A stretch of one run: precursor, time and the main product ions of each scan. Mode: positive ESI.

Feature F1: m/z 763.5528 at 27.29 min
716.819	100
717.804	39
643.360	28
698.783	26
549.893	25
639.325	21
699.298	20
694.074	20
724.754	20
684.683	19

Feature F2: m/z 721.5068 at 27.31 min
674.840	100
653.137	62
675.916	60
651.852	39
663.900	35
596.247	30
335.340	30
327.011	27
343.178	25
600.796	24

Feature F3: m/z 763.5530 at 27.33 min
717.081	100
696.043	97
671.439	75
663.572	52
514.130	49
418.770	43
446.233	35
625.672	34
626.618	34
716.012	33

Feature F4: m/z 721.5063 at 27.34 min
674.847	100
675.582	44
686.449	41
595.243	36
594.333	26
653.076	24
664.175	19
684.888	19
663.122	19
678.663	17

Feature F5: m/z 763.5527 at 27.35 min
716.028	100
713.429	74
704.612	71
670.792	66
552.651	65
719.124	65
477.110	62
717.366	61
716.594	48
648.433	39

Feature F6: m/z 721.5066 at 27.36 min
584.090	100
675.323	75
595.212	64
653.015	52
674.519	47
675.985	43
667.313	42
685.221	34
533.832	34
342.961	29

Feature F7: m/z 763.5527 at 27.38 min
716.546	100
727.315	41
694.460	38
491.169	35
717.498	34
658.807	29
676.339	27
663.061	25
604.159	19
607.976	19

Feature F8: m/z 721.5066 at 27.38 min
676.043	100
674.038	80
600.517	65
625.232	58
638.086	42
652.643	37
651.648	36
595.246	36
596.259	35
605.844	31

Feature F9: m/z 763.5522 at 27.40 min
717.014	100
717.844	58
663.206	49
695.122	45
706.631	45
626.743	34
536.218	27
725.784	27
664.424	25
536.787	21

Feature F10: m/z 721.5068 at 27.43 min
674.257	100
595.324	95
676.154	51
580.553	47
654.815	42
675.018	36
602.414	33
601.486	33
652.925	25
541.376	24

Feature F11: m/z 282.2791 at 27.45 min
247.196	100
135.180	15
95.066	13
191.226	8
111.102	8
97.109	7
109.095	7
184.175	6
212.114	6
177.044	6

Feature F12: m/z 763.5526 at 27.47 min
717.545	100
696.474	55
716.495	49
401.361	47
705.023	46
578.749	43
580.506	35
677.399	33
627.794	32
726.997	32

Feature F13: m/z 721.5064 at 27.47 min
674.627	100
675.636	89
686.229	53
653.879	51
595.168	43
662.426	35
593.155	32
584.244	32
676.615	30
604.395	29

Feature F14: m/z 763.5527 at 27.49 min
717.699	100
626.854	31
703.147	19
632.968	14
726.304	13
372.064	11
492.237	11
695.583	11
591.559	10
375.909	10

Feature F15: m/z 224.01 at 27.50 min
182.993	100
100.070	22
143.140	15
184.058	13
182.151	10

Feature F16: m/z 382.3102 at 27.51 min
300.216	100
159.123	28
301.177	20
173.059	19
223.110	7
117.064	6
185.096	5
255.110	5
131.148	4

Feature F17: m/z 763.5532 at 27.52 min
717.566	100
716.273	91
716.952	55
695.508	41
628.278	40
248.938	36
590.564	29
636.725	24
501.418	20
256.185	19

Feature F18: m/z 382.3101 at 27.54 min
300.167	100
159.092	25
301.206	25
173.082	20
117.075	6
382.314	6
223.124	6
133.091	5
185.189	5
255.118	5

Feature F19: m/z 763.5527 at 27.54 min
716.899	100
718.482	49
727.266	48
695.968	47
717.582	46
581.008	35
636.212	32
459.075	32
588.389	29
536.400	27

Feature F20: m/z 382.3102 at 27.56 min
300.193	100
159.094	24
173.137	21
301.195	21
255.226	7
223.222	7
185.017	7
131.139	5
117.087	4

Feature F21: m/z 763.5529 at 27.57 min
694.599	100
706.122	81
727.018	56
716.255	55
626.435	47
677.841	37
404.811	33
568.524	32
699.182	30
625.845	30

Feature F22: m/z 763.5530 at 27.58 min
717.607	100
726.987	54
716.511	51
706.139	48
656.750	47
704.304	36
577.848	34
535.427	34
647.929	33
626.917	32

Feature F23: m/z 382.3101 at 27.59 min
300.254	100
159.081	21
173.039	19
301.260	18
131.108	10
223.159	9
185.113	6

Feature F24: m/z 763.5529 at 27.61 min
695.564	100
520.314	66
716.841	62
534.172	30
494.491	25
726.508	20
393.123	16
694.708	16
728.174	16
707.380	14

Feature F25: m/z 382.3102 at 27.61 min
300.229	100
301.182	22
159.124	20
173.045	17
255.209	5
133.151	5
117.066	4
256.235	4

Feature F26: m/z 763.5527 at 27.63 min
694.681	100
716.748	69
721.466	52
718.017	31
703.384	27
727.007	26
695.254	23
307.320	19
637.737	18
714.669	18

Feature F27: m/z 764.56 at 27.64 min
717.570	100
718.416	71
739.415	56
535.426	40
354.366	36
628.780	35
662.073	34
647.843	33
593.761	32
700.024	24

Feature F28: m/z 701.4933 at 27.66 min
683.316	100
665.561	62
655.466	58
657.608	47
666.496	40
659.616	38
684.601	31
419.449	31
574.161	29
634.433	25

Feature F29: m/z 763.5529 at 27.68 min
716.795	100
723.204	49
694.929	36
728.360	34
695.888	26
559.531	24
677.453	17
628.428	17
705.250	15
638.057	15

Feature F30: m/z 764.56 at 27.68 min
717.586	100
624.625	40
627.098	30
729.085	23
697.064	21
644.669	21
657.471	18
705.492	15
727.669	13
691.394	13

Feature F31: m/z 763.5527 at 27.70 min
694.576	100
717.185	54
677.943	48
626.458	29
468.993	25
663.246	23
677.169	22
699.450	20
671.503	17
616.206	15

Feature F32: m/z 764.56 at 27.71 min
703.519	100
649.502	69
727.479	69
682.006	49
658.365	41
506.425	39
564.423	34
689.369	33
728.468	32
416.709	27

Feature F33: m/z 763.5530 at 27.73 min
717.210	100
694.881	71
683.946	49
659.652	43
677.654	39
593.429	36
392.982	35
528.923	33
305.036	28
708.367	24

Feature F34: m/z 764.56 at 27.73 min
717.813	100
627.578	97
604.100	67
717.300	60
570.724	49
587.143	44
736.911	44
722.833	35
708.618	33
697.332	31

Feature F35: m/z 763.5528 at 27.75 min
716.389	100
695.828	77
705.047	67
695.133	62
698.144	62
627.796	61
717.159	49
491.146	32
663.333	31
693.666	24

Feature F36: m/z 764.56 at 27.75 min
717.579	100
635.315	42
610.303	39
718.798	36
701.382	33
671.487	31
546.936	28
628.137	26
720.820	24
653.581	21

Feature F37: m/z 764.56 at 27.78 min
717.960	100
628.637	95
705.473	73
587.385	70
695.713	67
696.623	58
716.858	57
627.850	53
649.724	48
719.754	39

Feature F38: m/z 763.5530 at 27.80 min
695.096	100
716.739	52
716.131	23
717.737	22
626.574	20
539.503	18
659.917	17
595.078	17
645.371	14
663.276	14

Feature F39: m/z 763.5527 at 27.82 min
717.522	100
412.941	55
716.803	37
539.870	37
539.365	35
718.137	35
706.167	32
618.233	25
564.155	25
679.705	24

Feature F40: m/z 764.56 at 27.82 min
717.578	100
628.659	77
706.803	58
524.408	56
606.884	48
525.799	44
705.234	36
703.362	36
633.286	33
696.453	31

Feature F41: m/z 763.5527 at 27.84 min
626.545	100
698.968	77
696.014	63
513.353	43
627.638	41
717.233	38
716.335	37
585.747	33
490.005	31
636.677	30

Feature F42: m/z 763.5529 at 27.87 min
679.396	100
694.931	58
696.085	55
707.557	51
705.143	49
626.589	49
725.299	48
373.346	42
709.903	34
664.731	32

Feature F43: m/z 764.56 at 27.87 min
705.370	100
445.315	91
562.882	76
718.436	75
343.041	67
697.124	64
701.364	57
717.915	49
523.083	38
438.428	34

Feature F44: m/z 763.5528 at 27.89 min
694.705	100
695.870	60
716.583	57
705.959	36
559.115	26
637.662	23
537.729	22
703.985	21
534.449	21
717.557	20

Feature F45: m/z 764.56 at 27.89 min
694.855	100
729.488	59
529.257	54
549.153	52
696.912	42
574.207	39
555.136	38
627.559	35
726.309	35
572.738	33

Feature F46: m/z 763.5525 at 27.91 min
694.709	100
716.895	58
695.483	46
722.317	35
601.084	32
375.260	27
678.682	24
734.243	23
619.153	22
548.653	20

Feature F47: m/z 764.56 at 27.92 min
718.006	100
705.287	48
628.011	47
718.983	46
372.852	40
560.495	36
697.677	34
695.749	31
542.954	24
707.114	23

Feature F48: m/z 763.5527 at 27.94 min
717.870	100
717.090	59
617.820	48
718.482	46
705.462	34
697.896	29
636.813	28
621.983	28
626.414	26
693.954	24

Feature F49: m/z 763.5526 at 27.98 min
705.260	100
694.588	98
647.502	81
664.485	77
717.364	77
380.338	60
626.630	56
490.990	54
717.900	47
548.655	46

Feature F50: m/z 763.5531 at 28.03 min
626.487	100
636.652	70
695.340	61
698.567	60
659.353	50
716.449	48
568.736	36
587.976	33
369.928	33
717.006	29

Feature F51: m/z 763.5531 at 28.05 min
695.540	100
716.798	87
713.962	54
717.342	54
643.438	51
716.282	50
636.981	48
473.999	40
627.137	38
694.706	36

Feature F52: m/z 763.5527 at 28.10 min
717.719	100
695.027	68
627.059	40
739.398	37
542.556	31
703.082	30
727.152	25
705.765	25
584.238	24
594.317	22

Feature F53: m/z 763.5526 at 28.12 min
716.869	100
704.914	42
626.883	22
717.875	20
411.361	18
705.560	16
643.474	14
492.417	13
422.751	12
543.120	12

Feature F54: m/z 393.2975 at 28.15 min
256.835	100
282.328	53
348.132	51
294.259	45
346.203	43
167.165	43
149.140	41
198.181	40
325.184	38
311.094	33

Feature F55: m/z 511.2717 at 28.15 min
453.417	100
452.090	20
343.056	18
344.097	17
411.253	16
426.477	15
427.340	12
450.816	10
480.033	10
428.294	10

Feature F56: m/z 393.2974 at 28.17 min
312.296	100
149.913	87
168.071	51
352.154	43
222.963	37
335.384	34
244.152	31
270.194	31
322.168	29
279.974	27

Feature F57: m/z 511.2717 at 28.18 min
453.397	100
455.119	25
375.105	24
469.511	20
470.217	18
442.996	15
476.099	12
430.266	12
466.018	10
331.147	9

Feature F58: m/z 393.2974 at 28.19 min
149.123	100
254.802	33
150.053	29
241.045	25
331.903	24
347.904	22
225.016	21
312.672	21
358.324	18
324.150	17

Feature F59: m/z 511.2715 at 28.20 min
453.290	100
476.263	21
385.758	12
429.313	10
383.113	8
442.877	7
386.664	7
374.295	6
327.064	6
464.260	6

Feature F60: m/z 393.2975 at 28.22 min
149.982	100
279.947	68
168.052	57
324.844	56
360.401	54
246.937	51
149.074	51
346.943	50
312.078	50
324.041	35

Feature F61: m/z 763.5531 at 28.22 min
716.679	100
627.445	98
725.220	87
704.095	65
422.185	58
711.391	50
671.991	39
643.258	37
558.600	36
694.646	33

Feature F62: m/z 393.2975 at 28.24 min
149.145	100
326.165	55
348.195	53
347.326	46
168.080	38
277.929	30
150.069	28
360.330	26
324.004	24
333.318	23

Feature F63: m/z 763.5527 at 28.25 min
548.850	100
626.589	90
717.302	82
726.966	46
694.813	41
490.979	34
578.013	32
594.832	28
538.317	27
284.963	25

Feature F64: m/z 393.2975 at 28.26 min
346.994	100
149.069	77
324.736	68
351.070	45
280.234	40
312.236	40
149.955	39
151.123	31
168.081	31
292.970	28

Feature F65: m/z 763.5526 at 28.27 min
734.429	100
716.732	85
395.314	67
548.869	63
477.839	61
636.222	52
696.164	50
678.743	49
361.990	46
634.589	45

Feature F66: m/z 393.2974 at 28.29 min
149.101	100
347.311	50
149.963	37
133.993	20
325.018	19
168.156	18
257.092	17
167.156	16
364.051	16
307.940	16

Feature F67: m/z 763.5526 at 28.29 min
495.417	100
680.620	92
648.979	71
696.119	65
548.346	55
724.928	54
561.892	51
608.062	50
626.274	45
694.350	45

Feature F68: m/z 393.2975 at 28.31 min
149.083	100
324.849	44
348.183	43
166.934	42
263.073	36
347.031	34
150.078	30
334.074	29
167.931	28
332.312	27

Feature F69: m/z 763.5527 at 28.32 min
717.191	100
730.070	89
734.328	85
694.729	74
703.366	58
716.289	56
644.638	53
704.950	52
421.181	42
698.549	39

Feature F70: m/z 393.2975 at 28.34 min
149.124	100
312.363	64
308.928	33
324.998	26
311.074	25
261.284	21
150.123	21
323.196	20
332.720	17
351.921	17

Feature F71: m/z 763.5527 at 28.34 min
694.773	100
509.407	69
628.304	65
627.336	59
710.229	59
703.291	55
548.235	53
407.744	52
726.988	49
695.844	48

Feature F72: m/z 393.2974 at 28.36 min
348.165	100
351.915	90
335.061	77
324.698	71
261.087	57
148.918	52
349.679	43
279.993	41
346.838	38
295.300	33

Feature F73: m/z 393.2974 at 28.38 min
149.095	100
361.185	80
150.083	68
347.859	40
281.197	29
286.216	28
351.904	28
311.348	27
226.138	25
334.108	25

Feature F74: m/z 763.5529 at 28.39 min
716.499	100
614.217	68
694.964	44
625.943	41
703.254	32
658.468	30
694.265	21
703.835	20
507.653	20
717.898	19

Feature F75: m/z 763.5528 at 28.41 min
694.815	100
626.610	62
556.958	38
733.613	33
617.243	31
700.463	29
446.993	27
718.656	26
495.569	25
558.638	24

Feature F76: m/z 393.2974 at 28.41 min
150.066	100
149.010	60
325.127	29
351.992	29
279.762	27
309.087	27
349.263	21
347.940	19
317.974	17
361.065	16

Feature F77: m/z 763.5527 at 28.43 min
695.402	100
314.815	49
694.772	47
702.603	41
431.214	39
695.936	38
665.203	34
726.461	33
578.033	28
514.759	27

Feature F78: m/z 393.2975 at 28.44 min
149.106	100
336.090	80
150.141	74
312.280	66
324.968	55
279.055	49
347.010	36
349.216	35
333.366	34
308.804	34

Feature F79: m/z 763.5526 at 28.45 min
626.848	100
500.356	73
719.868	69
495.420	67
290.683	30
716.565	30
636.737	30
694.600	28
687.426	25
588.539	24

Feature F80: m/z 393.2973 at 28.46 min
149.090	100
310.241	33
150.071	29
352.799	25
167.056	25
353.336	23
168.116	22
287.342	19
280.261	19
323.955	16

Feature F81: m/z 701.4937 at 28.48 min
701.487	100
683.597	38
657.459	23
666.534	22
684.434	20
591.376	18
574.748	14
634.406	14
363.425	12
557.042	12

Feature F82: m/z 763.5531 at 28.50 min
717.124	100
566.219	43
694.584	37
662.439	37
636.417	30
695.783	25
329.894	24
626.898	22
529.182	21
637.173	21

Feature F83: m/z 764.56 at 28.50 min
705.895	100
717.969	85
417.448	55
704.929	53
697.763	48
735.794	47
706.498	46
628.968	36
678.396	33
636.654	33

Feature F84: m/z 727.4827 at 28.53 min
659.150	100
680.591	99
641.212	82
590.475	69
642.774	66
642.109	52
514.510	40
662.892	37
515.316	37
375.342	34

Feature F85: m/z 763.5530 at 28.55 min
694.398	100
491.041	56
718.380	54
549.862	47
507.390	45
583.245	40
705.207	38
726.884	31
695.771	30
644.438	30

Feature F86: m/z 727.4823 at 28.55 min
658.564	100
680.067	73
657.510	68
680.797	66
641.061	53
681.887	47
432.430	40
608.062	36
641.869	31
555.984	30

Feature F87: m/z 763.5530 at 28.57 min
694.731	100
695.518	65
627.832	65
716.376	45
382.352	38
559.921	31
678.436	30
364.447	26
544.447	26
649.993	24

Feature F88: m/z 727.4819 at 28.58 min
680.569	100
610.530	45
660.084	37
668.993	33
641.173	31
634.745	27
632.101	25
673.553	21
600.153	18
615.338	18

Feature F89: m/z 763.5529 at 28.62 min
694.947	100
695.538	91
646.097	63
510.557	50
568.283	47
699.897	44
643.250	42
610.553	41
448.806	36
500.892	34

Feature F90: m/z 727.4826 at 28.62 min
680.438	100
681.773	97
641.303	89
611.172	70
522.808	58
590.727	43
683.521	39
383.073	39
602.403	37
564.684	35

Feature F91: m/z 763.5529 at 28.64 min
695.146	100
694.470	86
664.544	83
627.065	64
718.214	56
518.468	49
717.485	44
626.535	43
565.531	40
594.640	40

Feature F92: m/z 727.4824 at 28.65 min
641.271	100
680.612	68
658.882	47
472.832	40
682.335	37
552.902	30
681.565	30
672.002	26
466.346	25
590.677	25

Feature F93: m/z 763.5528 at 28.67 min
626.768	100
692.720	61
595.071	43
716.590	42
568.336	38
587.929	30
718.588	26
735.510	22
705.037	21
495.194	21

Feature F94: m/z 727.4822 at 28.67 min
659.796	100
641.525	86
590.253	65
680.995	48
667.092	45
690.443	38
680.366	38
660.720	32
451.729	28
590.970	27

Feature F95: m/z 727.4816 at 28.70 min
680.565	100
555.060	84
421.447	77
659.297	67
658.585	53
642.148	52
679.854	49
657.503	49
590.962	47
665.240	42

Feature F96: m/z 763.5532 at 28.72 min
694.788	100
726.531	84
716.554	51
732.895	36
531.728	28
364.314	28
695.978	28
705.556	27
717.632	26
671.761	26

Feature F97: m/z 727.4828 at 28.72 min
680.880	100
642.806	73
657.869	50
641.317	50
645.683	48
483.110	48
473.203	45
447.049	44
450.837	41
599.744	35

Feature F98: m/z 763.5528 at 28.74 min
694.709	100
637.210	55
648.291	47
717.952	44
717.251	40
628.070	35
463.428	27
659.423	25
566.407	25
625.823	21

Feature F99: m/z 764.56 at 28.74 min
719.809	100
718.393	84
727.663	72
511.388	69
717.694	62
560.768	51
577.385	48
705.350	42
620.510	41
696.328	40

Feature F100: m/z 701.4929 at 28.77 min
683.399	100
655.100	54
591.528	53
618.554	49
665.379	49
574.427	48
666.655	48
641.169	46
642.392	46
584.192	45

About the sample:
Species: Thalassiosira pseudonana
Mass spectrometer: Thermo Scientific LTQ FT Ultra
This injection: method: reverse phase LC, LTQ FT Ultra, ESI positive; extract: 90:10 water:acetonitrile
Data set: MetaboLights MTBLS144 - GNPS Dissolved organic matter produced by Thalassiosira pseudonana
